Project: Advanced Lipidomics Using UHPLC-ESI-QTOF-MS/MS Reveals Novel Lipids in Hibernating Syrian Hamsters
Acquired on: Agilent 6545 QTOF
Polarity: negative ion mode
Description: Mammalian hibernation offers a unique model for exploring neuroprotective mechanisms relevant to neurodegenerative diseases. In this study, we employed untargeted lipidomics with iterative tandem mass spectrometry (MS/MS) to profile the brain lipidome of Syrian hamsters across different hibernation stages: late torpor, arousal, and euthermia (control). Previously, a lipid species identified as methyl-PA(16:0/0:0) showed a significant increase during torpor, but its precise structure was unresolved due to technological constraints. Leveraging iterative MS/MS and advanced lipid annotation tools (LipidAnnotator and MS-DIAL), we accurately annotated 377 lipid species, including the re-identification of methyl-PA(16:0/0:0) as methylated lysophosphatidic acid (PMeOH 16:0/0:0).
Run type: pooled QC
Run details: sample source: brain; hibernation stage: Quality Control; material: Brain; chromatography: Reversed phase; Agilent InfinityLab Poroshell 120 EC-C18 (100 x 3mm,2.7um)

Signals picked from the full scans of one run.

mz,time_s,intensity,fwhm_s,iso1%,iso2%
862.654,727,1.0e5,3,49,44
889.674,727,9.4e4,3,49,14
886.699,727,8.7e4,2,53,17
968.701,727,3.0e4,3,54,16
864.610,727,2.7e4,4,49,15
940.669,727,1.8e4,3,54,16
1012.773,727,1.2e4,2,69,23
1050.704,727,8.2e3,3,58,21
986.660,727,6.5e3,3,66,-
1028.767,727,6.5e3,3,72,-
687.556,727,6.0e4,3,43,-
776.614,727,2.0e4,105,49,-
946.612,727,1.1e4,4,54,17
908.679,727,1.1e4,3,51,21
637.540,728,2.1e4,3,44,-
808.621,728,1.2e4,4,50,17
663.556,729,8.1e4,3,40,10
655.551,729,5.8e4,3,37,-
775.612,729,3.6e4,106,-,-
281.247,729,1.4e4,400,-,-
277.183,729,8.5e3,387,-,-
681.567,730,2.9e5,3,-,-
657.522,730,2.1e4,3,44,36
638.608,730,8.2e3,3,37,-
896.718,730,6.6e3,3,57,15
870.704,731,9.2e4,2,51,14
810.682,731,2.1e4,3,47,14
846.658,731,1.9e4,3,54,42
708.587,731,1.6e4,3,-,-
873.681,731,1.3e4,3,59,16
952.706,731,8.9e3,3,61,26
706.637,731,2.0e6,3,47,11
709.611,731,2.7e5,3,42,10
682.590,731,1.7e5,2,46,32
646.614,731,5.2e4,3,37,10
778.574,731,1.2e4,2,61,-
730.645,731,9.3e3,3,56,-
680.619,732,8.9e4,3,44,-
760.607,732,8.4e4,3,42,10
806.596,732,1.2e4,4,64,-
689.571,732,1.2e4,6,46,14
828.693,733,5.6e4,3,50,13
864.669,733,1.4e4,3,55,42
888.713,733,1.4e4,3,62,-
857.671,734,1.6e4,3,51,16
555.513,734,1.1e4,3,39,11
395.388,734,1.1e4,28,-,-
891.688,734,8.2e3,3,67,20
831.656,734,2.0e4,3,47,18
840.692,734,9.5e3,3,47,17
796.622,734,8.8e3,3,61,17
770.606,735,9.0e3,4,47,16
848.674,737,1.1e4,3,57,45
875.694,737,8.5e3,3,60,22
872.719,737,3.0e4,3,59,18
465.466,737,2.0e4,4,30,5
964.773,737,1.4e4,3,61,25
812.697,737,7.2e3,3,53,15
990.788,738,6.8e3,3,61,22
708.651,738,1.3e5,3,42,9
711.625,738,2.0e4,3,44,11
684.605,738,9.7e3,3,70,42
762.622,738,9.0e3,3,45,12
715.588,739,4.7e4,3,47,25
682.634,739,1.3e4,3,40,-
720.650,740,3.5e4,3,51,12
723.625,740,7.7e3,3,51,17
694.635,740,3.0e4,3,47,17
726.660,740,1.1e4,3,48,12
697.609,740,8.4e3,3,51,16
784.621,742,2.6e4,4,48,13
810.637,742,1.5e4,4,48,15
665.572,744,3.2e4,3,43,11
667.542,744,8.6e3,4,47,41
691.588,745,9.0e4,3,42,9
683.582,746,1.8e4,3,45,-
709.598,746,5.8e4,4,40,10
735.613,746,1.2e4,4,47,16
685.554,746,7.4e3,3,44,36
718.592,747,6.6e3,37,-,-
992.804,748,1.3e4,3,59,20
734.665,748,6.3e3,3,52,19
479.482,749,1.9e4,4,33,-
966.788,749,7.3e3,3,58,20
711.624,749,1.1e4,3,47,-
708.650,750,4.2e4,3,50,21
710.665,757,8.2e3,4,50,15
754.691,759,8.0e3,5,47,15
493.497,761,1.0e4,5,33,8
719.618,762,2.1e4,4,42,11
693.603,762,2.7e4,4,45,12
737.629,764,1.1e4,4,48,12
507.513,773,8.3e3,5,36,8
738.697,777,8.5e3,4,41,13
782.723,778,7.7e3,6,52,18
778.589,779,1.1e4,84,-,-
339.198,831,1.3e4,359,-,-
223.019,892,8.6e3,351,-,-
311.167,895,1.6e4,359,-,-
325.183,895,1.8e4,358,-,-
